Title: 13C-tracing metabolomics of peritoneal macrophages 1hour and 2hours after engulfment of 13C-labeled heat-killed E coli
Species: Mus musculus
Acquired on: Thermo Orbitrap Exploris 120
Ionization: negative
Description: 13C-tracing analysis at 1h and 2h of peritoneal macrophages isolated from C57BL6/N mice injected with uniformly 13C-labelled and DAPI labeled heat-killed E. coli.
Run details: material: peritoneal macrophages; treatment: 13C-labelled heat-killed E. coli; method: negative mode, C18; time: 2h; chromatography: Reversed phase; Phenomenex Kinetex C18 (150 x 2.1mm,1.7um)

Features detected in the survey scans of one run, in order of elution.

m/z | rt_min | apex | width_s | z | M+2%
132.954 | 2.71 | 1.2e5 | 2 | - | -
129.056 | 2.71 | 8.8e4 | 4 | - | -
797.531 | 2.72 | 3.2e5 | 3 | 1 | -
701.533 | 2.72 | 1.8e5 | 3 | - | -
773.634 | 2.72 | 1.2e5 | 3 | - | -
381.240 | 2.72 | 1.1e5 | 2 | - | -
393.312 | 2.72 | 9.5e4 | 3 | - | -
149.995 | 2.72 | 8.8e4 | 2 | - | -
681.552 | 2.72 | 8.5e4 | 2 | - | -
97.328 | 2.72 | 2.4e5 | 9 | - | -
685.964 | 2.72 | 1.6e5 | 3 | - | -
121.030 | 2.72 | 1.6e5 | 14 | - | -
80.002 | 2.72 | 1.6e5 | 8 | - | -
816.531 | 2.72 | 1.3e5 | 6 | - | -
370.262 | 2.73 | 3.4e5 | 3 | - | -
134.898 | 2.73 | 2.7e5 | 2 | - | -
411.348 | 2.73 | 2.7e5 | 2 | - | -
509.342 | 2.73 | 2.2e5 | 4 | - | -
167.837 | 2.73 | 1.8e5 | 12 | - | -
185.075 | 2.73 | 1.5e5 | 2 | - | -
458.260 | 2.73 | 1.4e5 | 2 | - | -
581.401 | 2.73 | 8.4e4 | 4 | - | -
766.613 | 2.73 | 4.9e5 | 2 | - | -
764.606 | 2.73 | 2.5e5 | 2 | - | -
764.523 | 2.73 | 2.2e5 | 9 | - | -
180.034 | 2.73 | 1.9e5 | 5 | - | -
136.899 | 2.73 | 1.6e5 | 15 | - | -
735.479 | 2.73 | 1.6e5 | 5 | - | -
266.151 | 2.73 | 1.6e5 | 4 | - | -
575.249 | 2.73 | 1.3e5 | 4 | - | -
411.288 | 2.73 | 1.0e5 | 6 | - | -
778.556 | 2.73 | 9.7e4 | 4 | - | -
767.617 | 2.73 | 5.0e5 | 2 | 1 | -
765.610 | 2.73 | 3.3e5 | 2 | - | -
772.634 | 2.73 | 2.7e5 | 2 | - | -
876.506 | 2.73 | 1.7e5 | 12 | - | -
91.816 | 2.73 | 1.2e5 | 8 | - | -
794.528 | 2.73 | 1.1e5 | 4 | - | -
758.526 | 2.73 | 1.0e5 | 3 | - | -
256.236 | 2.73 | 9.2e4 | 4 | - | -
369.268 | 2.74 | 6.5e5 | 8 | - | -
790.539 | 2.74 | 2.0e5 | 8 | - | -
725.494 | 2.74 | 1.5e5 | 4 | - | -
700.484 | 2.74 | 1.4e5 | 6 | - | -
72.993 | 2.74 | 1.3e5 | 18 | - | -
825.565 | 2.74 | 3.5e5 | 4 | - | -
509.386 | 2.74 | 2.8e5 | 9 | - | -
483.328 | 2.74 | 2.7e5 | 36 | - | -
315.210 | 2.74 | 2.6e5 | 1 | - | -
375.221 | 2.74 | 2.3e5 | 1 | - | -
792.554 | 2.74 | 1.6e5 | 29 | - | -
771.533 | 2.74 | 1.6e5 | 4 | - | -
156.866 | 2.74 | 1.4e5 | 2 | - | -
338.237 | 2.74 | 1.4e5 | 12 | - | -
331.284 | 2.74 | 1.2e5 | 3 | - | -
735.981 | 2.74 | 9.8e4 | 2 | - | -
403.299 | 2.75 | 1.6e5 | 6 | - | -
774.567 | 2.75 | 1.3e5 | 1 | - | -
753.625 | 2.75 | 1.2e5 | 2 | - | -
722.972 | 2.75 | 1.5e5 | 10 | 2 | -
365.226 | 2.75 | 1.5e5 | 3 | - | -
828.569 | 2.75 | 1.4e5 | 5 | - | -
242.221 | 2.75 | 1.2e5 | 2 | - | -
723.498 | 2.75 | 1.1e5 | 3 | - | -
330.292 | 2.75 | 9.3e4 | 2 | - | -
369.241 | 2.75 | 9.0e4 | 2 | - | -
571.513 | 2.76 | 2.9e5 | 2 | - | -
780.569 | 2.76 | 2.0e5 | 4 | - | -
665.317 | 2.76 | 1.9e5 | 15 | - | -
565.245 | 2.76 | 1.8e5 | 5 | - | -
818.548 | 2.76 | 1.7e5 | 4 | 1 | -
776.577 | 2.76 | 1.4e5 | 2 | - | -
365.343 | 2.76 | 1.2e5 | 3 | - | -
112.999 | 2.76 | 1.2e5 | 4 | - | -
408.269 | 2.76 | 1.1e5 | 2 | - | -
547.235 | 2.76 | 1.1e5 | 5 | - | -
365.277 | 2.76 | 6.2e5 | 14 | - | -
128.035 | 2.76 | 1.6e5 | 10 | - | -
187.098 | 2.76 | 1.6e5 | 9 | - | -
377.086 | 2.76 | 1.5e5 | 15 | - | -
134.897 | 2.77 | 3.8e5 | 5 | - | -
365.289 | 2.77 | 1.6e5 | 14 | - | -
847.567 | 2.77 | 1.3e5 | 5 | - | -
787.551 | 2.77 | 1.1e5 | 2 | - | -
389.337 | 2.77 | 1.1e5 | 3 | - | -
519.258 | 2.77 | 1.0e5 | 3 | - | -
160.038 | 2.77 | 1.3e5 | 28 | - | -
100.934 | 2.77 | 1.1e5 | 2 | - | -
393.278 | 2.77 | 1.0e5 | 3 | - | -
159.942 | 2.77 | 9.3e4 | 2 | - | -
545.238 | 2.78 | 2.1e5 | 13 | - | -
680.973 | 2.78 | 1.7e5 | 4 | - | -
629.368 | 2.78 | 1.4e5 | 7 | - | -
255.088 | 2.78 | 1.2e5 | 2 | - | -
147.019 | 2.78 | 8.3e4 | 2 | - | -
743.543 | 2.78 | 3.1e5 | 4 | - | -
649.519 | 2.78 | 9.7e4 | 6 | - | -
415.298 | 2.78 | 8.3e4 | 2 | - | -
796.543 | 2.78 | 4.2e5 | 8 | - | -
509.386 | 2.78 | 2.5e5 | 2 | - | -
